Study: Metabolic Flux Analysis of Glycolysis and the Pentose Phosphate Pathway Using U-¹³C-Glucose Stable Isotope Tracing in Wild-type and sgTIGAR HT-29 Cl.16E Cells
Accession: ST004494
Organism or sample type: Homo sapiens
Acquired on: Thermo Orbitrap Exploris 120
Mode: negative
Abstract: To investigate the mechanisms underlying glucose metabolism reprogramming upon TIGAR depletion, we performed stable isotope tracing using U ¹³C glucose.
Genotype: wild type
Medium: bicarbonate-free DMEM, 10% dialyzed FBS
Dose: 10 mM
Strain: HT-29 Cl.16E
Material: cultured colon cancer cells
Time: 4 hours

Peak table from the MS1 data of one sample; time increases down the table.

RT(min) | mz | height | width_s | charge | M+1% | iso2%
4.96 | 130.0874 | 2.9e5 | 7 | - | - | -
4.97 | 168.9893 | 2.5e5 | 1 | - | - | -
4.98 | 74.0248 | 2.8e5 | 2 | - | - | -
4.98 | 134.0472 | 2.1e5 | 13 | - | - | -
5.00 | 168.0247 | 8.5e5 | 2 | - | - | -
5.00 | 314.0624 | 3.1e5 | 3 | - | - | -
5.00 | 286.0603 | 5.2e5 | 2 | 1 | 10 | 6
5.00 | 374.0834 | 4.2e5 | 2 | 1 | 5 | -
5.00 | 166.0179 | 2.5e5 | 3 | 1 | 13 | -
5.01 | 88.0404 | 2.3e5 | 4 | - | - | -
5.02 | 116.9725 | 3.5e5 | 2 | - | - | -
5.03 | 134.8947 | 3.9e5 | 6 | - | - | -
5.03 | 74.0248 | 2.8e5 | 3 | - | - | -
5.04 | 116.9286 | 8.3e5 | 3 | - | - | -
5.04 | 116.9725 | 3.4e5 | 1 | - | - | -
5.05 | 116.9725 | 3.9e5 | 3 | - | - | -
5.05 | 142.0203 | 2.5e5 | 7 | - | - | -
5.06 | 119.9470 | 1.9e5 | 9 | - | - | -
5.06 | 194.9058 | 8.7e5 | 15 | - | - | -
5.08 | 134.8947 | 3.8e5 | 1 | - | - | -
5.08 | 78.9590 | 3.0e5 | 4 | - | - | -
5.08 | 130.0874 | 2.9e5 | 4 | - | - | -
5.08 | 265.0331 | 2.5e5 | 4 | - | - | -
5.09 | 116.9286 | 8.4e5 | 2 | - | - | -
5.09 | 152.9958 | 2.2e5 | 1 | - | - | -
5.09 | 154.0622 | 7.7e5 | 4 | - | - | -
5.10 | 542.0608 | 3.3e5 | 4 | 1 | 15 | -
5.10 | 74.0248 | 2.4e5 | 4 | - | - | -
5.10 | 217.0583 | 2.4e5 | 1 | - | - | -
5.10 | 114.0561 | 5.5e5 | 2 | - | - | -
5.10 | 112.0517 | 4.6e5 | 9 | - | - | -
5.10 | 460.0578 | 4.4e5 | 4 | - | - | -
5.10 | 102.0561 | 3.0e5 | 11 | - | - | -
5.10 | 779.0989 | 1.9e5 | 3 | 1 | 27 | -
5.11 | 185.0568 | 4.3e5 | 2 | 1 | 13 | -
5.11 | 697.0957 | 3.3e5 | 3 | 1 | 22 | -
5.11 | 133.0142 | 3.2e5 | 3 | - | - | -
5.11 | 236.0306 | 2.9e5 | 3 | - | - | -
5.11 | 272.0072 | 2.6e5 | 4 | - | - | -
5.11 | 536.0640 | 2.5e5 | 2 | - | - | -
5.11 | 158.0459 | 2.1e5 | 2 | - | - | -
5.11 | 187.0635 | 2.1e5 | 1 | - | - | -
5.11 | 615.0925 | 7.2e5 | 3 | 1 | 22 | -
5.11 | 903.1815 | 5.0e5 | 2 | 1 | 24 | -
5.11 | 195.0510 | 3.8e5 | 4 | - | - | -
5.11 | 549.0639 | 2.4e5 | 2 | - | - | -
5.11 | 555.0714 | 2.4e5 | 3 | - | - | -
5.11 | 786.1014 | 2.2e5 | 2 | - | - | -
5.11 | 713.0698 | 2.1e5 | 2 | - | - | -
5.11 | 78.9581 | 1.9e5 | 2 | - | - | -
5.12 | 152.9959 | 1.8e6 | 2 | 1 | 3 | -
5.12 | 688.1242 | 1.8e6 | 2 | 1 | 19 | 6
5.12 | 78.9590 | 1.2e6 | 3 | - | - | -
5.12 | 533.0894 | 1.1e6 | 3 | 1 | 17 | -
5.12 | 925.1620 | 8.7e5 | 2 | 1 | 21 | -
5.12 | 313.9739 | 7.6e5 | 2 | 1 | 11 | -
5.12 | 201.0711 | 6.4e5 | 4 | 1 | 8 | 7
5.12 | 217.0587 | 6.2e5 | 2 | - | - | -
5.12 | 770.1273 | 5.6e5 | 2 | 1 | 20 | -
5.12 | 666.1428 | 5.4e5 | 2 | 1 | 25 | -
5.12 | 429.1044 | 4.9e5 | 2 | 1 | 10 | -
5.12 | 473.0682 | 3.4e5 | 2 | - | - | -
5.12 | 704.0981 | 3.3e5 | 2 | 1 | 20 | -
5.12 | 215.0456 | 3.1e5 | 2 | 1 | 17 | -
5.12 | 881.1984 | 2.8e5 | 2 | 1 | 25 | -
5.12 | 941.1357 | 2.2e5 | 2 | 1 | 25 | -
5.12 | 92.0344 | 1.9e5 | 2 | - | - | -
5.12 | 167.9972 | 1.7e5 | 3 | - | - | -
5.12 | 467.0603 | 4.4e5 | 2 | 1 | 12 | -
5.12 | 88.0404 | 3.5e5 | 9 | - | - | -
5.12 | 852.1304 | 3.5e5 | 2 | - | - | -
5.12 | 435.1733 | 3.3e5 | 2 | 1 | 20 | -
5.12 | 773.1022 | 1.8e5 | 2 | - | - | -
5.13 | 568.2050 | 9.5e5 | 3 | 1 | 7 | -
5.13 | 202.0788 | 8.0e5 | 2 | 1 | 19 | -
5.13 | 378.0547 | 5.3e5 | 4 | - | - | -
5.13 | 203.0867 | 4.8e5 | 2 | - | - | -
5.13 | 556.1647 | 3.2e5 | 2 | 1 | 29 | -
5.13 | 607.1839 | 8.1e5 | 3 | 1 | 22 | 7
5.13 | 400.0367 | 2.6e5 | 4 | 1 | 16 | -
5.13 | 580.1648 | 2.4e5 | 2 | 1 | 20 | 24
5.13 | 443.1407 | 1.8e5 | 3 | - | - | -
5.13 | 74.0248 | 2.7e5 | 6 | - | - | -
5.13 | 324.0936 | 2.0e5 | 2 | - | - | -
5.14 | 239.0398 | 3.3e5 | 3 | - | - | -
5.14 | 416.1448 | 5.1e5 | 2 | - | - | -
5.14 | 112.0517 | 4.6e5 | 5 | - | - | -
5.14 | 168.9894 | 3.1e5 | 7 | - | - | -
5.14 | 624.0642 | 1.9e5 | 5 | 1 | 24 | -
5.15 | 142.0203 | 2.3e5 | 11 | - | - | -
5.16 | 116.9725 | 2.9e5 | 2 | - | - | -
5.17 | 116.9286 | 8.7e5 | 4 | - | - | -
5.17 | 551.0324 | 1.9e5 | 5 | - | - | -
5.17 | 574.9936 | 2.0e5 | 5 | - | - | -
5.18 | 387.0262 | 4.4e5 | 6 | 1 | 16 | -
5.18 | 565.9475 | 2.2e5 | 7 | - | - | -
5.18 | 283.0286 | 2.0e5 | 6 | - | - | -
5.18 | 492.9905 | 1.8e5 | 5 | - | - | -
5.18 | 328.9843 | 1.7e5 | 5 | - | - | -
5.18 | 201.0255 | 1.6e6 | 16 | - | - | -
5.18 | 143.9915 | 7.5e5 | 5 | - | - | -
5.18 | 305.0231 | 5.9e5 | 6 | 1 | 10 | -
5.18 | 410.9874 | 2.9e5 | 5 | 1 | 11 | -
5.18 | 469.0292 | 2.7e5 | 5 | 1 | 12 | -
5.18 | 134.8947 | 4.4e5 | 2 | - | - | -
5.18 | 223.0200 | 3.9e5 | 6 | 1 | 6 | -
5.18 | 565.9346 | 1.9e5 | 12 | - | - | -
5.18 | 119.9470 | 1.9e5 | 11 | - | - | -
5.19 | 116.9286 | 8.3e5 | 10 | - | - | -
5.19 | 345.0155 | 1.8e5 | 5 | - | - | -
5.20 | 647.9378 | 1.7e5 | 6 | - | - | -
5.21 | 543.9654 | 4.3e5 | 25 | - | - | -
5.22 | 194.9059 | 1.1e6 | 11 | - | - | -
5.22 | 134.8947 | 4.0e5 | 3 | - | - | -
5.22 | 89.0244 | 3.5e5 | 6 | - | - | -
5.23 | 346.0558 | 1.3e6 | 3 | 1 | 15 | 2
5.23 | 351.0726 | 6.8e5 | 3 | 1 | 26 | 8
5.23 | 112.0517 | 4.2e5 | 4 | - | - | -
5.23 | 216.9812 | 2.7e5 | 2 | - | - | -
5.23 | 78.9590 | 1.0e6 | 2 | - | - | -
5.23 | 74.0247 | 2.4e5 | 7 | - | - | -
5.24 | 161.0455 | 7.7e5 | 1 | - | - | -
5.24 | 203.0231 | 2.6e5 | 31 | - | - | -
5.24 | 701.0881 | 2.3e5 | 2 | 1 | 34 | -
5.24 | 332.0720 | 2.3e5 | 3 | 1 | 36 | -
5.24 | 366.0143 | 2.2e5 | 4 | - | - | -
5.24 | 448.0174 | 1.9e5 | 4 | 1 | 18 | -
5.25 | 272.0889 | 1.6e6 | 2 | 1 | 13 | 28
5.25 | 350.0404 | 1.1e6 | 4 | 1 | 12 | 27
5.25 | 288.0660 | 8.7e5 | 2 | 1 | 12 | 27
5.25 | 311.0934 | 7.3e5 | 2 | 1 | 24 | 7
5.25 | 635.1424 | 6.9e5 | 2 | 1 | 22 | -
5.25 | 432.0435 | 6.5e5 | 4 | 1 | 17 | 28
5.25 | 254.0783 | 5.5e5 | 2 | 1 | 13 | 23
5.25 | 657.1247 | 5.2e5 | 2 | 1 | 24 | -
5.25 | 679.1063 | 4.4e5 | 2 | 1 | 26 | -
5.25 | 442.0171 | 4.1e5 | 19 | - | - | -
5.25 | 128.0353 | 3.7e5 | 4 | - | - | -
5.25 | 310.0792 | 3.6e5 | 2 | 1 | 23 | -
5.25 | 514.0465 | 3.5e5 | 4 | - | - | -
5.25 | 659.1320 | 2.8e5 | 2 | 1 | 41 | 46
5.25 | 344.0323 | 2.7e5 | 3 | 1 | 17 | 22
5.25 | 168.9894 | 2.7e5 | 9 | - | - | -
5.25 | 681.1141 | 2.4e5 | 3 | 1 | 43 | 41
5.25 | 160.0074 | 2.4e5 | 2 | - | - | -
5.25 | 143.0462 | 2.3e5 | 2 | - | - | -
5.25 | 543.9528 | 2.1e5 | 18 | - | - | -
5.25 | 110.9853 | 2.1e5 | 3 | - | - | -
5.25 | 463.9865 | 4.1e5 | 18 | - | - | -
5.25 | 307.0746 | 3.6e5 | 2 | - | - | -
5.25 | 637.1498 | 3.4e5 | 2 | 1 | 43 | -
5.25 | 603.9740 | 2.2e5 | 17 | 1 | 27 | -
5.26 | 271.4728 | 4.3e5 | 14 | - | - | -
5.26 | 99.0452 | 3.7e5 | 2 | - | - | -
5.26 | 267.0722 | 3.4e5 | 3 | 1 | 16 | -
5.26 | 382.1215 | 3.3e5 | 2 | - | - | -
5.26 | 161.0456 | 1.0e6 | 2 | 1 | 7 | 9
5.27 | 154.0622 | 6.5e5 | 2 | - | - | -
5.27 | 596.0500 | 2.1e5 | 5 | 1 | 26 | -
5.27 | 134.8947 | 4.6e5 | 4 | - | - | -
5.27 | 203.0231 | 2.7e5 | 7 | - | - | -
5.28 | 664.1177 | 8.6e5 | 2 | 1 | 22 | -
5.28 | 669.1345 | 4.3e5 | 3 | 1 | 25 | 7
5.28 | 686.0997 | 2.1e5 | 2 | 1 | 21 | -
5.29 | 146.9660 | 1.7e6 | 4 | - | - | -
5.29 | 134.0472 | 2.2e5 | 8 | - | - | -
5.29 | 201.0255 | 1.6e6 | 8 | - | - | -
5.29 | 143.9915 | 4.6e5 | 3 | - | - | -
5.30 | 112.0517 | 3.8e5 | 2 | - | - | -
5.32 | 191.0196 | 2.3e5 | 1 | - | - | -
5.32 | 112.0517 | 4.6e5 | 1 | - | - | -
5.32 | 321.1304 | 3.3e5 | 4 | 1 | 18 | -
5.32 | 806.0795 | 2.4e5 | 2 | 1 | 31 | -
5.32 | 684.0839 | 9.8e5 | 2 | 1 | 27 | 7
5.32 | 562.0358 | 8.7e5 | 2 | 1 | 18 | 5
5.32 | 148.0526 | 8.1e5 | 1 | - | - | -
5.32 | 644.0392 | 4.5e5 | 2 | 1 | 23 | -
5.32 | 649.0560 | 3.1e5 | 2 | 1 | 18 | -
5.32 | 724.0764 | 2.6e5 | 2 | 1 | 51 | 12
5.32 | 694.1174 | 2.4e5 | 2 | 1 | 28 | -
5.33 | 689.1006 | 5.9e5 | 2 | 1 | 21 | -
5.33 | 567.0526 | 5.5e5 | 2 | 1 | 18 | -
5.33 | 744.1055 | 5.5e5 | 2 | 1 | 24 | 9
5.33 | 151.0624 | 3.5e5 | 1 | - | - | -
5.33 | 749.1220 | 3.4e5 | 2 | 1 | 27 | -
5.33 | 572.0693 | 2.2e5 | 2 | 1 | 22 | -
5.33 | 666.1152 | 2.2e5 | 3 | - | - | -
5.33 | 136.8917 | 1.7e5 | 14 | - | - | -
5.33 | 672.1355 | 1.6e6 | 3 | 1 | 32 | 12
5.33 | 231.0235 | 6.7e5 | 2 | - | - | -
5.33 | 103.0594 | 6.3e5 | 1 | - | - | -
5.33 | 134.8947 | 5.4e5 | 1 | - | - | -
5.33 | 544.0673 | 4.3e5 | 2 | - | - | -
5.33 | 73.5673 | 3.5e5 | 2 | - | - | -
5.33 | 549.0841 | 3.3e5 | 3 | - | - | -
5.33 | 74.1247 | 2.1e5 | 2 | - | - | -
5.34 | 133.0143 | 1.3e6 | 5 | - | - | -
5.34 | 183.9706 | 7.4e5 | 1 | - | - | -
5.34 | 134.0473 | 5.9e5 | 4 | - | - | -
5.34 | 322.0900 | 3.7e5 | 2 | - | - | -
